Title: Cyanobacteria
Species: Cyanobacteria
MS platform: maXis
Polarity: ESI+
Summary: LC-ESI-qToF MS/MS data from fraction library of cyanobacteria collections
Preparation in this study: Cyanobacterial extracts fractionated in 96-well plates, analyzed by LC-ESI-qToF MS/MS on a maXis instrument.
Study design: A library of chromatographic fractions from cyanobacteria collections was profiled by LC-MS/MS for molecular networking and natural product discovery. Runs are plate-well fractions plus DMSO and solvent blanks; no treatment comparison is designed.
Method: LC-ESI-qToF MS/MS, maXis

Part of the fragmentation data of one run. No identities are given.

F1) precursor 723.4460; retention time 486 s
467.1868 | 1.00
497.3066 | 0.98
499.2917 | 0.67
498.3138 | 0.63
121.0685 | 0.55
313.2726 | 0.52
572.7924 | 0.48
281.0927 | 0.47
623.7310 | 0.46
364.2188 | 0.42
251.1968 | 0.40
398.2764 | 0.39
159.0015 | 0.38
173.0939 | 0.37
341.2112 | 0.37
475.3259 | 0.37
216.0956 | 0.36
546.3442 | 0.36

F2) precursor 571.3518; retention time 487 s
278.1534 | 1.00
292.1728 | 0.88
569.3088 | 0.87
175.1447 | 0.77
286.3074 | 0.74
176.1490 | 0.50
133.0994 | 0.47
141.0904 | 0.32
289.1820 | 0.32
414.2054 | 0.32
105.0744 | 0.32
150.0926 | 0.31
539.3005 | 0.31
104.0669 | 0.30
331.2301 | 0.30
192.0495 | 0.29
219.1108 | 0.29
427.2196 | 0.29

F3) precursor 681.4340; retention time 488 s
497.3073 | 1.00
345.2363 | 0.55
505.3872 | 0.50
425.1758 | 0.43
361.2157 | 0.39
313.2696 | 0.33
498.3101 | 0.25
521.3785 | 0.24
285.2377 | 0.24
426.1788 | 0.23
499.3182 | 0.22
359.2298 | 0.18
314.2732 | 0.16
357.2408 | 0.15
207.0942 | 0.15
427.1859 | 0.14
523.4036 | 0.14
678.4832 | 0.13

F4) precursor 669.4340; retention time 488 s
345.2394 | 1.00
346.2415 | 0.20
497.3095 | 0.06
413.1686 | 0.03
347.2433 | 0.03
667.4042 | 0.02

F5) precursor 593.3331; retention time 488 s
307.2232 | 1.00
308.2247 | 0.23
590.4049 | 0.06
209.1078 | 0.06
285.2424 | 0.05
228.0023 | 0.05
133.0981 | 0.05
307.9850 | 0.05
235.1133 | 0.05
305.9068 | 0.05
524.3700 | 0.05
239.0789 | 0.05
283.1199 | 0.05
407.1854 | 0.04
572.7974 | 0.04
175.1345 | 0.04
525.2910 | 0.04
511.1597 | 0.04

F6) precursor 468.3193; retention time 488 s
466.5310 | 1.00
155.1015 | 0.57
327.1690 | 0.49
406.2335 | 0.40
295.6964 | 0.36
391.2102 | 0.36
313.1057 | 0.30
149.0946 | 0.29
399.2145 | 0.29
257.1591 | 0.29
186.9183 | 0.27
279.1940 | 0.27
465.2093 | 0.26
220.9324 | 0.26
109.0967 | 0.25
187.0516 | 0.25
291.1655 | 0.25
312.1556 | 0.25

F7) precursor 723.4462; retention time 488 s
497.3053 | 1.00
376.3123 | 0.99
345.2341 | 0.84
657.3723 | 0.83
183.1174 | 0.77
498.3174 | 0.76
307.2346 | 0.73
465.2136 | 0.73
151.0745 | 0.72
399.2185 | 0.72
229.0252 | 0.69
220.9265 | 0.68
185.0400 | 0.67
328.1224 | 0.67
377.3264 | 0.67
441.3337 | 0.65
467.1780 | 0.65
439.3416 | 0.63

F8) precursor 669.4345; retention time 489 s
497.3080 | 1.00
413.1797 | 0.58
313.2689 | 0.45
498.3105 | 0.40
239.2383 | 0.39
345.2379 | 0.39
322.2380 | 0.20
346.2427 | 0.19
667.4091 | 0.19
269.9829 | 0.17
666.4152 | 0.16
281.1696 | 0.14
349.1950 | 0.13
307.1613 | 0.13
185.0415 | 0.13
341.2725 | 0.13
123.1160 | 0.12
155.1032 | 0.12

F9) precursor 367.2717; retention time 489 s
303.2657 | 1.00
365.2660 | 0.58
352.2403 | 0.56
139.1140 | 0.43
165.0333 | 0.35
292.2635 | 0.34
263.1310 | 0.33
165.1586 | 0.33
125.0225 | 0.31
256.7858 | 0.30
358.2272 | 0.29
265.2553 | 0.29
249.9210 | 0.27
271.2041 | 0.27
365.0931 | 0.27
281.1436 | 0.27
353.3057 | 0.27
167.1418 | 0.25

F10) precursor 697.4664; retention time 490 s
345.2384 | 1.00
497.3076 | 0.51
695.3991 | 0.51
180.1294 | 0.48
379.1833 | 0.43
223.1300 | 0.42
206.0282 | 0.41
440.4688 | 0.41
684.3996 | 0.41
369.2748 | 0.39
281.1964 | 0.38
441.2837 | 0.38
640.8823 | 0.37
412.1505 | 0.36
498.3066 | 0.36
511.3039 | 0.36
205.1008 | 0.36
221.1455 | 0.36

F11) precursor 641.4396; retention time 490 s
479.3702 | 1.00
313.2715 | 0.88
385.1839 | 0.42
639.4021 | 0.37
314.2764 | 0.28
311.1498 | 0.26
623.4074 | 0.23
480.3673 | 0.20
345.2380 | 0.19
481.3849 | 0.16
386.1833 | 0.15
257.1240 | 0.14
638.3945 | 0.12
624.4026 | 0.12
203.1530 | 0.12
262.1558 | 0.11
349.6936 | 0.11
625.4474 | 0.11

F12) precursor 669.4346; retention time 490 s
345.2377 | 1.00
413.1761 | 0.37
497.3071 | 0.34
498.3082 | 0.19
346.2424 | 0.16
499.3031 | 0.15
313.2697 | 0.15
307.2240 | 0.11
475.3298 | 0.10
667.4020 | 0.09
101.0239 | 0.08
414.1828 | 0.08
528.3846 | 0.08
119.0862 | 0.08
412.2399 | 0.08
239.2393 | 0.07
230.1474 | 0.07
489.2345 | 0.07
